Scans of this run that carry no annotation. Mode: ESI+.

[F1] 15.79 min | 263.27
132.098 100
146.168 3
205.208 2
217.219 3
245.142 17

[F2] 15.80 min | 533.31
343.202 14
403.298 26
445.400 29
473.210 54
475.162 38
497.495 13
514.779 25
515.445 100
516.307 44
524.848 76

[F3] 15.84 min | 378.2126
99.042 67
101.093 29
113.091 52
115.071 56
123.088 41
137.038 26
156.989 57
318.233 30
360.350 100
361.306 90

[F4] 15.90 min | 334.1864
97.122 29
100.990 38
109.113 24
157.006 27
167.031 24
169.133 32
171.194 32
215.080 24
316.200 65
317.102 100

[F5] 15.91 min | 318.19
97.085 16
99.035 18
101.072 7
113.066 9
115.145 8
157.062 35
169.124 10
283.238 12
300.298 14
301.154 100

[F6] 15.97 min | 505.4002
343.168 9
375.199 11
445.423 23
447.301 16
469.219 13
470.138 8
487.404 100
488.377 35
496.703 18
497.337 9

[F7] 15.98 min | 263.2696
104.992 7
123.080 3
132.138 100
137.097 2
245.118 2
245.153 4
245.226 2

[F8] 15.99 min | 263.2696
132.143 100
146.171 3
203.246 2
217.131 2
245.184 17

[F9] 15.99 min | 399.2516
98.984 10
101.096 13
123.042 5
125.000 5
143.011 20
199.073 100
243.099 4
267.120 8
299.162 23
381.316 8

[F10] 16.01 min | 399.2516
199.075 16
255.207 2
299.172 100
381.227 7

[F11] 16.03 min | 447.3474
85.075 24
99.103 21
141.084 73
142.131 40
149.090 6
289.102 67
290.127 100
307.245 11
308.224 19
431.216 9

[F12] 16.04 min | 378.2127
97.103 56
99.013 58
101.055 33
113.097 33
115.105 30
123.074 53
248.249 40
317.970 35
360.285 84
361.181 100

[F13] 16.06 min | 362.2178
95.116 9
97.119 22
99.026 20
101.025 12
113.101 17
115.059 11
157.136 18
302.179 12
344.254 38
345.181 100

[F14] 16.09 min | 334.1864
97.073 35
101.064 23
115.037 23
149.142 17
169.119 20
171.125 26
215.100 22
274.237 19
316.224 78
317.171 100

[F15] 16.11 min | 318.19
95.057 5
99.044 20
109.082 6
113.121 9
127.142 6
157.017 32
169.179 8
243.154 7
283.042 9
301.156 100

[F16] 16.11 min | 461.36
99.045 3
123.081 3
149.024 100
167.034 9
195.100 3
255.119 6
269.137 4
353.774 2
461.361 17

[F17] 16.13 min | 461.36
85.098 55
99.079 58
141.112 100
155.059 67
289.131 89
303.094 80
307.140 72
321.182 70
443.311 60
444.324 35

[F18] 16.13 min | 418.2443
97.065 3
109.101 4
123.080 4
149.023 17
287.152 3
335.830 3
336.324 3
360.840 100
383.277 3
401.305 4

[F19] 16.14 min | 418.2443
127.104 51
149.071 13
275.087 62
293.194 26
359.230 27
361.286 16
363.289 14
383.390 16
401.284 100
402.217 34

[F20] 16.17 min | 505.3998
375.348 5
391.271 5
417.373 4
445.403 12
446.722 5
469.407 5
487.392 41
488.229 16
497.074 7
505.400 100

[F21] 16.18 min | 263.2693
104.992 7
123.080 2
132.138 100
137.096 2
217.159 2
245.153 4

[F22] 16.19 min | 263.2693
132.070 100
203.161 2
217.191 2
245.166 20

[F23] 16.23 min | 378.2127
99.063 42
113.088 31
115.105 55
141.143 26
157.123 36
248.229 26
318.238 27
342.935 31
360.239 100
361.309 78

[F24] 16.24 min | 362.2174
97.029 11
99.073 20
101.121 11
113.031 20
115.150 12
123.142 10
157.136 11
302.273 10
344.326 37
345.165 100

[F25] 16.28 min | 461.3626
85.089 51
99.097 54
141.112 100
155.088 53
289.124 86
303.138 67
307.156 52
321.176 45
443.380 28
444.268 13

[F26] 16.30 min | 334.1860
97.072 35
99.026 28
101.112 43
149.078 34
169.068 39
171.132 41
215.124 24
299.194 24
316.211 100
317.162 99

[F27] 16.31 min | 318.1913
97.091 14
99.082 19
109.142 7
113.027 8
115.103 10
157.048 38
169.162 8
283.090 7
300.166 16
301.148 100

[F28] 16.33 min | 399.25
199.067 16
255.113 2
299.127 100
381.265 8

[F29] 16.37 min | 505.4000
375.279 18
417.246 14
445.285 26
447.474 16
459.305 14
469.335 15
470.238 18
487.325 100
488.296 50
496.732 22

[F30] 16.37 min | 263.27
104.992 7
123.081 2
132.138 100
245.153 5
245.227 2

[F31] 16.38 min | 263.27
132.139 100
146.137 2
245.187 17

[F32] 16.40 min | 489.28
317.162 14
327.276 13
359.240 13
377.080 25
401.059 16
429.214 17
470.473 15
471.323 100
472.307 52
480.856 89

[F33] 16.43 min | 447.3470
85.091 29
99.070 22
141.073 80
142.091 43
148.991 8
289.092 68
290.107 100
307.200 13
308.156 18
431.211 16

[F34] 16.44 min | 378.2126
101.120 27
111.021 29
113.155 41
123.081 53
141.150 30
157.101 52
248.170 65
318.254 34
360.265 100
361.240 81

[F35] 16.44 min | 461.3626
85.115 44
99.099 40
141.078 88
155.135 56
289.056 100
303.089 83
307.179 38
321.165 32
443.337 18
444.311 11

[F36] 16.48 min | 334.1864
97.085 27
99.094 20
101.139 23
115.059 25
157.138 22
167.173 26
169.196 29
171.006 35
316.183 75
317.213 100

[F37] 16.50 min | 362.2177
97.100 15
99.055 23
101.117 9
113.080 15
115.114 7
157.124 18
181.201 6
302.259 8
344.418 42
345.198 100

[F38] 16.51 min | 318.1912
97.079 11
99.059 21
101.130 8
111.133 5
157.032 39
169.148 9
243.197 6
283.019 11
300.315 12
301.158 100

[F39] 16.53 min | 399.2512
199.046 15
255.250 2
299.172 100
381.277 7

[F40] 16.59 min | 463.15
141.129 2
155.158 2
290.195 3
304.149 2
403.257 4
405.273 4
417.337 2
427.409 3
445.539 36
446.175 100

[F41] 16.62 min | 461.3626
99.085 48
141.135 73
155.139 68
289.178 95
303.133 100
307.264 32
321.243 29
401.290 7
443.311 23
444.351 13

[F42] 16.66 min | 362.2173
99.096 22
101.062 10
113.085 17
115.093 13
123.133 9
157.165 12
232.204 7
302.314 9
344.356 43
345.245 100

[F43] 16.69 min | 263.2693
104.992 6
123.080 2
132.138 100
146.154 2
217.158 2
245.117 2
245.154 4
245.226 2

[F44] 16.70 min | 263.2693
132.122 100
245.145 16

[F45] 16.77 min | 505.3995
375.243 13
391.242 11
405.346 12
417.383 14
445.310 22
447.320 16
469.405 12
470.408 13
487.330 100
488.310 40

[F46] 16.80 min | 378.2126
101.140 28
111.093 26
115.134 38
123.078 20
141.145 28
157.149 41
248.174 18
318.124 25
360.355 100
361.226 92

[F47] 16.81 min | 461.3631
99.113 37
113.150 9
141.104 70
155.147 64
289.081 100
303.117 86
307.199 27
321.307 28
443.292 20
444.347 10

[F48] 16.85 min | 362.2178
97.131 16
99.133 20
101.078 10
113.067 21
115.056 10
123.144 11
141.172 10
157.064 13
344.249 21
345.114 100

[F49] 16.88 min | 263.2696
104.992 6
123.081 3
132.138 100
137.096 3
217.160 2
245.154 3
245.227 3

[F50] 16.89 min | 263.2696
132.142 100
217.241 2
245.194 18

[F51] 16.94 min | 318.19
97.080 16
99.063 22
101.098 6
115.153 8
157.078 36
169.072 8
243.110 9
283.217 8
300.237 11
301.193 100

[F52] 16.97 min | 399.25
199.051 16
255.184 2
299.157 100
381.287 7
399.255 12

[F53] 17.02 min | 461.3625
85.097 31
99.087 36
141.096 76
155.126 68
289.150 89
303.100 100
307.172 22
321.234 19
443.334 24
444.273 12

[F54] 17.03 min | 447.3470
85.078 31
99.074 28
141.128 86
142.113 48
289.075 62
290.114 100
307.212 16
308.136 29
430.153 13
431.279 31

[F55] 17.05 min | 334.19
97.110 22
111.105 17
115.096 24
149.187 19
167.130 19
169.125 23
171.114 28
299.298 20
316.275 87
317.256 100

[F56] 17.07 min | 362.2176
99.051 19
101.071 13
111.101 8
113.097 16
115.076 8
141.117 10
157.108 10
327.187 14
344.357 35
345.316 100

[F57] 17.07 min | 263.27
104.992 9
132.138 100
146.154 2
245.154 4
245.227 3

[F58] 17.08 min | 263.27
132.107 100
245.189 15

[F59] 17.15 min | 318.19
97.119 17
99.106 23
101.117 8
109.129 9
113.109 8
157.053 39
169.209 10
243.010 10
283.199 12
301.152 100

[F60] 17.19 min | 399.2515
199.055 16
255.227 2
299.119 100
381.287 6

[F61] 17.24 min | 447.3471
99.117 29
141.118 100
142.161 50
289.119 71
290.184 95
307.186 19
308.229 27
318.178 10
430.363 18
431.236 35

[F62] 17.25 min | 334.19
97.136 34
109.059 29
113.103 37
115.151 34
149.191 33
157.161 29
171.095 37
299.243 47
316.377 93
317.279 100

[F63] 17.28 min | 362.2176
97.073 17
99.050 19
111.139 12
112.989 11
123.135 12
157.159 10
302.123 10
327.300 10
344.344 27
345.176 100

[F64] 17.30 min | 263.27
104.992 9
132.138 100
245.117 2
245.154 4

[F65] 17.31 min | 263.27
132.155 100
146.166 3
245.182 17

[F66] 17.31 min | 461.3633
95.084 3
149.023 100
175.926 2
231.241 3
255.119 5
387.173 4
428.335 3

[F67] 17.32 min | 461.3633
85.097 33
99.058 32
141.097 76
155.116 58
289.065 100
303.092 84
307.195 31
321.172 20
443.352 31
444.276 21

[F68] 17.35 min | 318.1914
95.132 5
109.117 5
113.114 9
123.116 5
125.122 6
157.009 30
169.163 7
243.169 6
283.146 12
301.193 100

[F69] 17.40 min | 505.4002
391.264 11
417.337 15
431.368 10
445.271 23
447.100 24
459.419 12
461.405 10
487.351 100
488.303 45
496.978 10

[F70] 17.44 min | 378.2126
97.108 28
99.053 44
113.115 28
115.072 30
123.087 21
141.078 20
157.152 31
248.164 19
360.248 100
361.202 61

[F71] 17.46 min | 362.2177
99.049 22
101.105 13
111.146 7
115.123 8
157.107 9
302.263 8
327.224 9
343.297 6
344.266 42
345.248 100

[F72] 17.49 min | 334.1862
99.126 23
101.135 48
109.096 23
111.120 25
113.066 23
157.096 27
169.149 27
171.054 31
316.129 72
317.266 100

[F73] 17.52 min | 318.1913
97.078 13
99.024 15
109.127 7
113.039 7
155.136 6
157.126 30
169.158 11
243.032 8
283.092 10
301.053 100

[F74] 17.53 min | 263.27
104.992 8
132.138 100
146.154 2
203.107 2
245.154 5
245.226 2

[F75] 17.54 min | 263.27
132.112 100
146.157 3
217.148 2
245.160 15

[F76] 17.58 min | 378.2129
99.105 74
101.056 22
115.138 57
123.134 28
125.107 24
141.054 27
248.187 22
318.016 33
360.282 98
361.197 100

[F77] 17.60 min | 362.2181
97.113 14
99.066 20
101.077 10
113.110 17
115.074 8
123.061 11
157.166 13
327.246 9
344.342 29
345.175 100

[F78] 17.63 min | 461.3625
85.108 23
99.095 29
141.115 64
155.163 53
289.091 87
303.109 67
307.191 30
321.197 24
443.380 39
461.368 100

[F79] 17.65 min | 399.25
199.096 15
255.217 3
299.163 100
381.287 7

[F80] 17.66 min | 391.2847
113.098 48
148.991 100
150.015 53
167.136 18
262.210 17
279.203 52
280.165 88
357.215 21
374.335 64
375.217 61

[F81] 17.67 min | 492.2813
123.150 10
362.255 27
432.276 23
433.432 10
434.336 11
447.380 53
456.437 8
457.331 17
474.518 100
475.335 56

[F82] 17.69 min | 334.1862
95.085 56
97.065 91
99.044 87
113.060 72
115.075 75
123.081 41
131.070 65
169.085 48
215.129 100
316.229 61

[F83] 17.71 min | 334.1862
101.095 25
113.091 22
115.141 23
157.072 25
167.195 20
169.129 27
171.127 20
274.287 18
316.251 68
317.231 100

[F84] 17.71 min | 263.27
104.992 8
132.139 100
245.153 4
245.227 3

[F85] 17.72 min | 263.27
132.121 100
146.119 2
217.181 2
245.217 17

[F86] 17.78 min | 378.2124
99.018 52
111.027 27
115.075 38
123.081 38
141.056 27
157.107 35
248.181 39
318.284 26
360.242 100
361.204 75

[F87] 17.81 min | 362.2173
97.099 10
99.078 17
101.053 13
113.126 13
123.124 7
157.048 15
295.245 7
302.122 16
344.248 34
345.167 100

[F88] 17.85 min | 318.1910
95.069 6
97.125 14
99.057 18
101.138 7
141.146 6
157.060 46
169.181 10
243.220 8
283.237 12
301.196 100

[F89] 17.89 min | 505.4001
375.078 9
417.391 11
445.317 25
447.093 22
459.374 9
469.456 15
470.433 9
487.348 100
488.317 38
497.062 15

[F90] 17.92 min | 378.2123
97.082 23
99.059 53
101.081 22
113.128 38
141.100 24
157.106 36
248.119 24
317.989 26
360.143 70
361.184 100

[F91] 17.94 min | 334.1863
113.146 18
149.133 21
157.137 31
167.111 18
169.093 20
215.175 29
274.292 30
299.158 28
316.218 74
317.222 100

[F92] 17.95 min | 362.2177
97.087 12
99.065 20
101.135 9
113.109 13
115.121 12
157.090 15
302.295 8
327.143 10
344.406 37
345.209 100

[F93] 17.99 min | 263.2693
104.992 7
132.138 100
146.154 2
203.107 2
245.154 4
245.226 3

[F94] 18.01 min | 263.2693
132.114 100
146.155 2
217.224 2
245.204 16

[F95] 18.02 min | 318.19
97.133 17
99.032 22
101.120 6
113.056 7
115.090 7
157.063 33
169.152 10
283.211 12
300.160 17
301.129 100

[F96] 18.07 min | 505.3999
417.431 14
443.208 9
445.233 35
447.381 21
459.373 11
461.300 9
469.474 19
487.397 100
488.365 34
496.760 17

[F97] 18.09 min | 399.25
199.078 15
255.162 2
299.161 100
353.330 2
381.302 7
399.251 12

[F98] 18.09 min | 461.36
95.086 3
135.081 3
149.024 100
232.860 3
255.120 7
269.135 6
292.105 3
387.173 4
411.898 3
461.353 25

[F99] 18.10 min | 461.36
99.124 28
141.109 56
155.109 44
289.108 73
303.183 62
307.130 27
321.273 19
443.364 43
444.289 22
461.358 100

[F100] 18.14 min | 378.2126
99.028 52
113.062 34
115.097 58
123.100 23
141.112 28
157.131 31
248.209 32
318.190 25
360.255 100
361.156 66

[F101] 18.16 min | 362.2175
97.085 15
99.036 22
111.085 10
113.118 14
115.111 10
157.110 13
215.079 9
327.179 7
344.150 41
345.139 100

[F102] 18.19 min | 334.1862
97.133 42
109.099 17
113.111 23
115.087 24
169.118 35
171.184 23
274.132 19
299.102 26
316.289 65
317.204 100

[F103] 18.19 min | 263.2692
104.992 6
123.080 2
132.138 100
245.153 3

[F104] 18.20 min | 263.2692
132.104 100
245.185 16

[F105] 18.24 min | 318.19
97.078 12
99.054 23
101.050 6
113.105 7
115.143 7
157.060 40
169.133 8
243.127 9
283.156 10
301.159 100

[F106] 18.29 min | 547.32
361.207 11
417.111 25
459.226 15
487.395 26
489.088 25
503.386 13
511.716 10
512.475 9
529.366 100
530.383 57

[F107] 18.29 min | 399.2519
98.984 10
101.096 15
111.044 5
123.042 6
125.000 5
143.010 22
199.073 100
267.120 8
299.162 18
381.316 8

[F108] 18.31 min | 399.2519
199.063 15
255.172 3
299.165 100
381.293 7
399.258 11

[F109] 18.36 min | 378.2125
99.137 37
101.080 32
113.057 31
115.153 34
123.084 30
157.111 40
248.148 33
318.255 30
360.258 100
361.290 83

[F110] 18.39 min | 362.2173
97.118 17
99.092 16
111.138 8
113.070 16
115.130 7
141.151 7
157.139 10
327.231 10
344.169 37
345.190 100

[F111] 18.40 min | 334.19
95.085 38
97.065 100
99.044 72
101.060 75
109.065 37
113.060 75
115.075 82
131.070 44
169.085 48
215.127 94

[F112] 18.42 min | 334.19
101.049 24
113.093 21
115.064 26
123.146 19
169.165 17
171.141 32
215.167 26
274.137 17
316.187 70
317.212 100

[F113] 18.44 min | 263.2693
104.992 7
132.138 100
245.153 3
245.226 2

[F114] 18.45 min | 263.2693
132.142 100
245.142 15

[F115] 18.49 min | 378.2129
97.060 37
99.106 46
123.094 30
141.153 29
157.055 51
248.084 52
317.959 36
343.224 42
360.154 100
361.156 100

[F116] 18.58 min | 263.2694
104.992 7
132.138 100
146.154 2
245.154 4

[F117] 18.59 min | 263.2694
132.142 100
245.179 15

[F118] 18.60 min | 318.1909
97.065 12
99.080 21
113.130 7
115.090 7
141.039 7
157.053 33
169.097 9
243.025 7
283.097 10
301.163 100

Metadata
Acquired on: LTQ Velos ETD
Study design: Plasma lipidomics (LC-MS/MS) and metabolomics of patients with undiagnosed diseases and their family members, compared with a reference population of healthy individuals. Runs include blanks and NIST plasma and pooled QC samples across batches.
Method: LC-MS/MS lipidomics, positive mode
Run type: blank
Study: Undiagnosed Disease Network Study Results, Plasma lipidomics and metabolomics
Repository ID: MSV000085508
